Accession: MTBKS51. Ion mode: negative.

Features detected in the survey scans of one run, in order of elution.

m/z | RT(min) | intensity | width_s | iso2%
178.974 | 12.86 | 9.1e0 | 5 | -
118.992 | 12.86 | 5.1e0 | 4 | -
172.832 | 12.88 | 3.3e1 | 8 | -
486.285 | 12.88 | 2.4e1 | 5 | -
136.889 | 12.88 | 1.7e1 | 4 | -
141.864 | 12.88 | 1.1e1 | 4 | -
165.850 | 12.88 | 5.8e0 | 5 | -
135.898 | 12.89 | 9.1e0 | 5 | -
153.867 | 12.89 | 6.8e0 | 4 | -
199.851 | 12.90 | 1.7e1 | 2 | -
134.891 | 12.90 | 2.8e1 | 3 | -
159.870 | 12.90 | 1.0e1 | 4 | -
216.855 | 12.90 | 6.1e0 | 3 | -
250.139 | 12.91 | 1.1e1 | 5 | -
137.007 | 12.92 | 3.5e1 | 35 | -
162.983 | 12.93 | 1.3e1 | 5 | -
195.811 | 12.95 | 2.3e1 | 8 | -
199.810 | 12.95 | 1.5e1 | 6 | -
136.895 | 12.96 | 1.6e1 | 4 | -
265.147 | 12.96 | 9.1e0 | 3 | -
279.155 | 12.96 | 7.1e0 | 6 | -
178.864 | 12.96 | 7.6e0 | 4 | -
141.867 | 12.96 | 5.1e0 | 7 | -
486.277 | 12.99 | 2.6e1 | 5 | -
160.844 | 13.00 | 2.4e1 | 7 | -
117.926 | 13.01 | 2.6e1 | 9 | -
339.188 | 13.01 | 8.3e0 | 5 | -
195.806 | 13.01 | 2.5e1 | 7 | -
293.185 | 13.01 | 1.5e1 | 4 | -
176.836 | 13.01 | 1.0e1 | 4 | -
309.176 | 13.02 | 3.9e1 | 9 | -
172.833 | 13.02 | 3.8e1 | 3 | -
174.827 | 13.02 | 2.3e1 | 5 | -
134.892 | 13.03 | 3.4e1 | 14 | -
162.983 | 13.03 | 9.8e0 | 11 | -
208.827 | 13.03 | 8.5e0 | 5 | -
129.928 | 13.03 | 4.1e0 | 6 | -
405.265 | 13.04 | 3.2e1 | 8 | -
263.167 | 13.06 | 3.6e1 | 7 | -
381.240 | 13.06 | 6.7e0 | 4 | -
142.947 | 13.07 | 3.0e0 | 4 | -
125.928 | 13.07 | 1.3e1 | 16 | -
164.845 | 13.07 | 9.1e0 | 5 | -
160.838 | 13.08 | 1.8e1 | 8 | -
174.867 | 13.08 | 1.2e1 | 3 | -
311.168 | 13.09 | 4.5e1 | 8 | -
264.168 | 13.09 | 1.0e1 | 3 | -
197.804 | 13.10 | 2.3e1 | 4 | -
405.269 | 13.12 | 3.2e1 | 9 | -
117.926 | 13.12 | 3.0e1 | 5 | -
153.868 | 13.12 | 6.8e0 | 4 | -
168.838 | 13.12 | 3.2e1 | 18 | -
114.936 | 13.13 | 1.4e1 | 6 | -
127.874 | 13.13 | 8.5e0 | 7 | -
170.832 | 13.14 | 4.2e1 | 16 | -
325.184 | 13.14 | 2.0e1 | 5 | -
150.901 | 13.14 | 3.4e0 | 5 | -
163.851 | 13.15 | 7.3e0 | 4 | -
199.851 | 13.16 | 2.0e1 | 12 | -
197.852 | 13.16 | 1.0e1 | 6 | -
134.988 | 13.16 | 7.1e0 | 5 | -
709.479 | 13.16 | 6.1e0 | 4 | -
206.825 | 13.16 | 5.1e0 | 5 | -
141.871 | 13.17 | 4.1e0 | 4 | -
138.874 | 13.18 | 7.1e0 | 4 | -
405.262 | 13.19 | 2.8e1 | 6 | -
197.808 | 13.19 | 2.7e1 | 16 | -
155.867 | 13.19 | 7.1e0 | 5 | -
314.745 | 13.19 | 5.1e0 | 3 | -
170.834 | 13.20 | 4.4e1 | 8 | -
311.171 | 13.20 | 3.5e1 | 10 | -
199.804 | 13.20 | 9.1e0 | 4 | -
153.872 | 13.20 | 8.1e0 | 3 | -
158.934 | 13.20 | 5.1e0 | 6 | -
134.893 | 13.21 | 3.3e1 | 8 | -
136.892 | 13.21 | 2.2e1 | 8 | -
162.839 | 13.21 | 2.0e1 | 4 | -
407.250 | 13.21 | 7.1e0 | 3 | -
263.161 | 13.22 | 3.7e1 | 14 | -
118.990 | 13.22 | 6.1e0 | 7 | -
172.828 | 13.23 | 3.4e1 | 12 | -
309.172 | 13.23 | 2.2e1 | 5 | -
713.185 | 13.23 | 8.1e0 | 6 | -
141.865 | 13.23 | 7.1e0 | 4 | -
118.928 | 13.23 | 6.5e0 | 3 | -
134.986 | 13.23 | 5.1e0 | 5 | -
138.883 | 13.23 | 5.1e0 | 6 | -
486.280 | 13.23 | 2.8e1 | 10 | -
125.876 | 13.23 | 1.3e1 | 7 | -
174.864 | 13.23 | 7.3e0 | 5 | -
206.976 | 13.24 | 8.1e0 | 4 | -
113.926 | 13.24 | 7.1e0 | 5 | -
151.872 | 13.24 | 4.1e0 | 3 | -
168.837 | 13.25 | 2.7e1 | 5 | -
163.851 | 13.25 | 5.3e0 | 4 | -
136.879 | 13.26 | 1.2e1 | 6 | -
137.009 | 13.28 | 2.6e1 | 6 | -
102.937 | 13.29 | 1.6e1 | 4 | -
112.985 | 13.29 | 1.1e1 | 8 | -
144.919 | 13.29 | 7.0e0 | 6 | -
123.896 | 13.29 | 3.0e0 | 4 | -
155.867 | 13.30 | 5.7e0 | 3 | -
170.832 | 13.31 | 4.2e1 | 10 | -
102.954 | 13.31 | 1.0e1 | 8 | -
100.931 | 13.32 | 4.9e1 | 29 | -
274.779 | 13.32 | 5.4e0 | 9 | -
134.895 | 13.33 | 3.4e1 | 9 | -
172.833 | 13.33 | 3.3e1 | 4 | -
153.874 | 13.33 | 8.1e0 | 4 | -
189.855 | 13.33 | 5.4e0 | 4 | -
405.265 | 13.34 | 3.3e1 | 11 | -
162.980 | 13.34 | 7.1e0 | 3 | -
684.490 | 13.35 | 6.1e0 | 5 | -
310.170 | 13.35 | 6.1e0 | 4 | -
216.848 | 13.36 | 1.0e1 | 4 | -
293.183 | 13.37 | 1.4e1 | 5 | -
164.840 | 13.37 | 4.1e0 | 3 | -
199.849 | 13.38 | 2.3e1 | 5 | -
112.986 | 13.39 | 1.6e1 | 3 | -
118.897 | 13.39 | 8.5e0 | 7 | -
241.790 | 13.39 | 6.1e0 | 4 | -
118.988 | 13.39 | 5.1e0 | 8 | -
117.929 | 13.40 | 2.9e1 | 7 | -
160.841 | 13.40 | 1.4e1 | 5 | -
311.164 | 13.41 | 2.6e1 | 12 | -
486.280 | 13.42 | 2.3e1 | 4 | -
162.838 | 13.42 | 1.8e1 | 3 | -
183.016 | 13.42 | 9.1e0 | 3 | -
197.848 | 13.42 | 8.1e0 | 6 | -
208.824 | 13.42 | 7.1e0 | 4 | -
171.834 | 13.42 | 5.1e0 | 4 | -
134.890 | 13.44 | 3.2e1 | 4 | -
144.919 | 13.44 | 1.2e1 | 4 | -
161.863 | 13.45 | 1.3e1 | 6 | -
101.931 | 13.45 | 9.1e0 | 12 | -
128.931 | 13.45 | 5.1e0 | 3 | -
137.010 | 13.47 | 3.1e1 | 10 | -
339.204 | 13.47 | 1.2e1 | 5 | -
216.859 | 13.47 | 1.1e1 | 5 | -
135.900 | 13.47 | 7.1e0 | 5 | -
293.177 | 13.48 | 1.6e1 | 5 | -
118.012 | 13.49 | 6.1e0 | 4 | -
308.749 | 13.49 | 5.1e0 | 5 | -
155.860 | 13.50 | 4.1e0 | 3 | -
127.870 | 13.51 | 7.1e0 | 6 | -
487.275 | 13.51 | 5.1e0 | 5 | -
102.942 | 13.51 | 1.3e1 | 3 | -
183.020 | 13.51 | 7.1e0 | 4 | -
128.930 | 13.51 | 3.5e0 | 6 | -
486.283 | 13.53 | 2.2e1 | 9 | -
174.865 | 13.53 | 1.3e1 | 7 | -
113.926 | 13.53 | 9.1e0 | 6 | -
172.870 | 13.53 | 7.9e0 | 4 | -
169.878 | 13.54 | 6.1e0 | 4 | -
311.170 | 13.55 | 2.2e1 | 10 | -
195.811 | 13.55 | 1.6e1 | 13 | -
114.934 | 13.55 | 1.4e1 | 3 | -
163.869 | 13.56 | 1.1e1 | 5 | -
206.966 | 13.56 | 1.0e1 | 5 | -
217.851 | 13.56 | 4.4e0 | 5 | -
925.192 | 13.56 | 3.0e0 | 5 | -
170.836 | 13.57 | 4.5e1 | 4 | -
714.148 | 13.58 | 6.1e0 | 4 | -
496.736 | 13.59 | 4.1e0 | 5 | -
162.843 | 13.60 | 1.1e1 | 6 | -
170.831 | 13.61 | 4.5e1 | 5 | -
137.007 | 13.61 | 2.5e1 | 9 | -
160.839 | 13.61 | 1.6e1 | 9 | -
182.858 | 13.62 | 8.1e0 | 3 | -
125.873 | 13.63 | 9.4e0 | 4 | -
405.266 | 13.65 | 4.2e1 | 17 | -
137.011 | 13.65 | 2.4e1 | 5 | -
135.898 | 13.65 | 1.0e1 | 3 | -
136.890 | 13.66 | 2.2e1 | 14 | -
353.208 | 13.67 | 2.1e1 | 5 | -
197.808 | 13.67 | 2.6e1 | 15 | -
293.174 | 13.67 | 1.5e1 | 2 | -
195.807 | 13.67 | 1.1e1 | 6 | -
137.897 | 13.67 | 4.1e0 | 4 | -
321.212 | 13.68 | 8.1e0 | 3 | -
123.903 | 13.70 | 6.1e0 | 3 | -
168.838 | 13.71 | 3.1e1 | 10 | -
114.932 | 13.71 | 1.6e1 | 8 | -
170.832 | 13.72 | 3.9e1 | 3 | -
162.835 | 13.72 | 1.4e1 | 4 | -
201.854 | 13.72 | 1.0e1 | 4 | -
206.827 | 13.72 | 5.1e0 | 15 | -
168.833 | 13.73 | 2.9e1 | 9 | -
325.185 | 13.73 | 2.6e1 | 5 | -
118.927 | 13.73 | 1.2e1 | 8 | -
114.944 | 13.73 | 1.1e1 | 4 | -
144.924 | 13.74 | 1.1e1 | 4 | -
125.874 | 13.74 | 7.4e0 | 4 | -
135.890 | 13.74 | 7.1e0 | 5 | -
272.790 | 13.74 | 7.1e0 | 8 | -
120.897 | 13.74 | 5.1e0 | 6 | -
195.812 | 13.75 | 1.7e1 | 5 | -
321.214 | 13.76 | 1.3e1 | 4 | -
134.893 | 13.77 | 4.6e1 | 14 | -
125.924 | 13.78 | 2.2e1 | 6 | -
270.866 | 13.78 | 6.1e0 | 5 | -
637.154 | 13.79 | 1.1e1 | 6 | -
101.924 | 13.79 | 1.0e1 | 4 | -
485.283 | 13.80 | 4.7e1 | 8 | -
132.909 | 13.80 | 5.1e0 | 5 | -
113.924 | 13.82 | 1.0e1 | 6 | -
123.905 | 13.82 | 7.1e0 | 5 | -
301.772 | 13.82 | 3.0e0 | 6 | -
142.944 | 13.82 | 3.0e0 | 3 | -
707.465 | 13.83 | 5.7e0 | 6 | -
293.175 | 13.85 | 1.3e1 | 2 | -
339.199 | 13.86 | 1.0e1 | 4 | -
159.873 | 13.87 | 9.1e0 | 6 | -
144.923 | 13.88 | 1.4e1 | 4 | -
126.930 | 13.88 | 6.1e0 | 4 | -
101.936 | 13.89 | 7.2e0 | 3 | -
206.964 | 13.89 | 7.1e0 | 4 | -
168.838 | 13.89 | 2.9e1 | 6 | -
125.928 | 13.89 | 1.8e1 | 10 | -
157.927 | 13.89 | 4.1e0 | 9 | -
183.012 | 13.90 | 1.0e1 | 6 | -
684.504 | 13.90 | 5.1e0 | 4 | -
120.903 | 13.90 | 3.0e0 | 5 | -
163.862 | 13.91 | 1.2e1 | 6 | -
518.969 | 13.91 | 7.1e0 | 3 | -
164.015 | 13.91 | 3.2e0 | 4 | -
353.199 | 13.92 | 2.8e1 | 6 | -
137.006 | 13.92 | 2.1e1 | 17 | -
406.249 | 13.92 | 7.1e0 | 4 | -
162.982 | 13.93 | 6.1e0 | 3 | -
168.833 | 13.94 | 2.9e1 | 4 | -
112.982 | 13.94 | 1.0e1 | 11 | -
210.812 | 13.94 | 6.1e0 | 5 | -
496.734 | 13.94 | 3.0e0 | 6 | -
114.936 | 13.94 | 2.8e1 | 7 | -
321.206 | 13.94 | 1.1e1 | 5 | -
485.277 | 13.95 | 3.6e1 | 4 | -
197.851 | 13.95 | 1.1e1 | 5 | -
155.867 | 13.95 | 4.1e0 | 3 | -
199.850 | 13.96 | 3.3e1 | 13 | -
144.924 | 13.96 | 1.7e1 | 6 | -
159.878 | 13.97 | 9.6e0 | 6 | -
146.939 | 13.97 | 8.7e0 | 6 | -
102.950 | 13.97 | 7.3e0 | 4 | -
129.934 | 13.97 | 4.1e0 | 6 | -
101.930 | 13.98 | 1.3e1 | 7 | -
308.749 | 13.98 | 5.1e0 | 6 | -
451.330 | 13.98 | 5.1e0 | 4 | -
113.928 | 13.99 | 1.4e1 | 4 | -
299.261 | 13.99 | 4.1e0 | 3 | -
134.895 | 14.00 | 4.3e1 | 19 | -
172.831 | 14.02 | 4.1e1 | 32 | -
353.195 | 14.02 | 1.9e1 | 3 | -
160.841 | 14.02 | 8.1e0 | 2 | -
155.864 | 14.03 | 5.1e0 | 3 | -
210.826 | 14.04 | 1.0e1 | 5 | -
326.183 | 14.05 | 8.1e0 | 5 | -
199.856 | 14.05 | 2.3e1 | 5 | -
197.806 | 14.08 | 1.6e1 | 5 | -
265.139 | 14.08 | 8.1e0 | 5 | -
138.891 | 14.08 | 7.1e0 | 4 | -
883.500 | 14.08 | 4.1e0 | 3 | -
683.460 | 14.09 | 2.0e1 | 4 | -
174.831 | 14.09 | 1.6e1 | 7 | -
201.854 | 14.09 | 7.0e0 | 5 | -
485.278 | 14.11 | 3.5e1 | 10 | -
136.892 | 14.11 | 2.4e1 | 11 | -
1143.252 | 14.11 | 3.0e0 | 4 | -
114.933 | 14.12 | 1.9e1 | 10 | -
216.859 | 14.12 | 1.4e1 | 4 | -
123.903 | 14.12 | 7.4e0 | 7 | -
698.506 | 14.12 | 4.1e0 | 6 | -
101.930 | 14.13 | 1.5e1 | 7 | -
135.896 | 14.13 | 8.1e0 | 4 | -
210.814 | 14.13 | 8.1e0 | 3 | -
341.196 | 14.13 | 3.0e0 | 5 | -
125.878 | 14.14 | 8.1e0 | 4 | -
125.927 | 14.15 | 2.0e1 | 15 | -
200.853 | 14.15 | 2.0e1 | 6 | -
741.187 | 14.15 | 3.0e0 | 5 | -
577.345 | 14.15 | 3.0e0 | 4 | -
113.931 | 14.16 | 1.5e1 | 5 | -
118.927 | 14.16 | 1.2e1 | 5 | -
321.216 | 14.16 | 1.1e1 | 4 | -
134.894 | 14.16 | 4.7e1 | 6 | -
168.841 | 14.16 | 3.2e1 | 6 | -
486.281 | 14.16 | 1.2e1 | 6 | -
174.863 | 14.17 | 2.0e1 | 5 | -
199.851 | 14.18 | 3.0e1 | 9 | -
113.925 | 14.19 | 1.4e1 | 3 | -
192.834 | 14.19 | 5.1e0 | 4 | -
308.757 | 14.20 | 7.1e0 | 8 | -
168.837 | 14.22 | 2.8e1 | 4 | -
197.812 | 14.22 | 1.5e1 | 4 | -
326.168 | 14.22 | 6.1e0 | 5 | -
118.898 | 14.22 | 1.2e1 | 11 | -
161.868 | 14.23 | 9.1e0 | 5 | -
485.270 | 14.24 | 3.6e1 | 3 | -
176.860 | 14.26 | 1.3e1 | 6 | -
162.835 | 14.26 | 1.3e1 | 4 | -
183.849 | 14.26 | 5.1e0 | 3 | -
138.885 | 14.27 | 7.1e0 | 4 | -
201.855 | 14.27 | 6.1e0 | 6 | -
136.888 | 14.27 | 2.2e1 | 5 | -
169.881 | 14.27 | 1.3e1 | 4 | -
168.834 | 14.28 | 3.3e1 | 10 | -
326.189 | 14.28 | 1.2e1 | 4 | -
199.803 | 14.28 | 1.1e1 | 5 | -
170.833 | 14.29 | 4.9e1 | 45 | -
353.202 | 14.29 | 2.0e1 | 4 | -
174.865 | 14.29 | 1.9e1 | 6 | -
339.193 | 14.29 | 1.0e1 | 7 | -
199.854 | 14.30 | 3.1e1 | 10 | -
174.826 | 14.30 | 1.9e1 | 12 | -
210.821 | 14.30 | 9.1e0 | 5 | -
172.830 | 14.32 | 4.3e1 | 11 | -
170.835 | 14.32 | 4.0e1 | 5 | -
168.839 | 14.32 | 2.8e1 | 7 | -
114.935 | 14.32 | 1.8e1 | 6 | -
184.859 | 14.32 | 1.1e1 | 6 | -
128.923 | 14.32 | 5.1e0 | 6 | -
485.274 | 14.33 | 3.0e1 | 4 | -
421.223 | 14.33 | 1.5e1 | 3 | -
200.853 | 14.33 | 1.9e1 | 7 | -
112.985 | 14.36 | 1.4e1 | 9 | -
144.925 | 14.37 | 1.8e1 | 5 | -
102.933 | 14.38 | 1.7e1 | 8 | -
447.250 | 14.38 | 7.1e0 | 8 | -
161.864 | 14.38 | 1.7e1 | 4 | -
176.833 | 14.38 | 1.2e1 | 3 | -
114.931 | 14.39 | 1.7e1 | 5 | -
132.866 | 14.39 | 7.1e0 | 7 | -
926.213 | 14.39 | 7.1e0 | 7 | -
353.198 | 14.40 | 2.0e1 | 6 | -
113.926 | 14.40 | 1.3e1 | 5 | -
101.929 | 14.42 | 2.0e1 | 6 | -
137.012 | 14.44 | 1.4e1 | 5 | -
168.837 | 14.44 | 2.8e1 | 6 | -
201.851 | 14.44 | 8.1e0 | 4 | -
172.832 | 14.45 | 3.6e1 | 16 | -
293.174 | 14.45 | 2.1e1 | 3 | -
162.839 | 14.45 | 1.6e1 | 5 | -
263.170 | 14.45 | 1.2e1 | 5 | -
104.928 | 14.45 | 5.1e0 | 4 | -
353.203 | 14.46 | 1.9e1 | 3 | -
180.859 | 14.46 | 8.2e0 | 4 | -
123.905 | 14.46 | 8.1e0 | 4 | -
114.931 | 14.47 | 2.1e1 | 6 | -
899.392 | 14.47 | 3.8e0 | 3 | -
234.819 | 14.48 | 1.5e1 | 6 | -
486.287 | 14.48 | 9.6e0 | 6 | -
163.862 | 14.48 | 9.1e0 | 4 | -
125.925 | 14.49 | 3.0e1 | 12 | -
118.934 | 14.49 | 9.1e0 | 4 | -
113.929 | 14.50 | 1.5e1 | 4 | -
443.302 | 14.50 | 7.6e0 | 6 | -
161.862 | 14.50 | 7.1e0 | 4 | -
685.459 | 14.52 | 1.4e1 | 5 | -
197.806 | 14.53 | 1.7e1 | 5 | -
137.006 | 14.55 | 1.7e1 | 14 | -
293.177 | 14.55 | 1.7e1 | 5 | -
183.008 | 14.55 | 6.1e0 | 2 | -
405.260 | 14.56 | 3.2e1 | 5 | -
200.853 | 14.56 | 2.9e1 | 9 | -
208.826 | 14.56 | 1.6e1 | 6 | -
263.163 | 14.56 | 1.2e1 | 5 | -
101.930 | 14.57 | 1.6e1 | 11 | -
176.860 | 14.58 | 8.3e0 | 5 | -
201.850 | 14.59 | 1.4e1 | 2 | -
272.790 | 14.59 | 8.6e0 | 4 | -
132.909 | 14.60 | 6.1e0 | 7 | -
197.855 | 14.60 | 1.6e1 | 10 | -
339.204 | 14.60 | 1.4e1 | 6 | -
293.174 | 14.61 | 3.2e1 | 3 | -
685.481 | 14.63 | 1.2e1 | 4 | -
300.871 | 14.65 | 8.1e0 | 4 | -
114.933 | 14.66 | 1.5e1 | 6 | -
405.259 | 14.67 | 3.8e1 | 3 | -
421.224 | 14.67 | 2.8e1 | 7 | -
125.897 | 14.67 | 6.1e0 | 7 | -
197.809 | 14.68 | 1.1e1 | 7 | -
465.322 | 14.69 | 1.3e1 | 5 | -
159.871 | 14.69 | 1.1e1 | 5 | -
293.183 | 14.70 | 3.4e1 | 4 | -
421.230 | 14.70 | 1.6e1 | 5 | -
174.864 | 14.70 | 1.2e1 | 7 | -
709.472 | 14.71 | 1.6e1 | 4 | -
192.832 | 14.71 | 5.1e0 | 4 | -
485.277 | 14.72 | 3.6e1 | 17 | -
310.735 | 14.72 | 1.1e1 | 4 | -
197.804 | 14.73 | 1.5e1 | 7 | -
321.211 | 14.73 | 1.0e1 | 10 | -
339.206 | 14.74 | 1.5e1 | 5 | -
118.934 | 14.74 | 1.2e1 | 4 | -
137.010 | 14.74 | 1.1e1 | 6 | -
118.901 | 14.75 | 1.3e1 | 11 | -
161.873 | 14.75 | 8.1e0 | 3 | -
174.860 | 14.76 | 2.6e1 | 4 | -
136.892 | 14.77 | 3.7e1 | 27 | -
201.854 | 14.77 | 2.1e1 | 6 | -
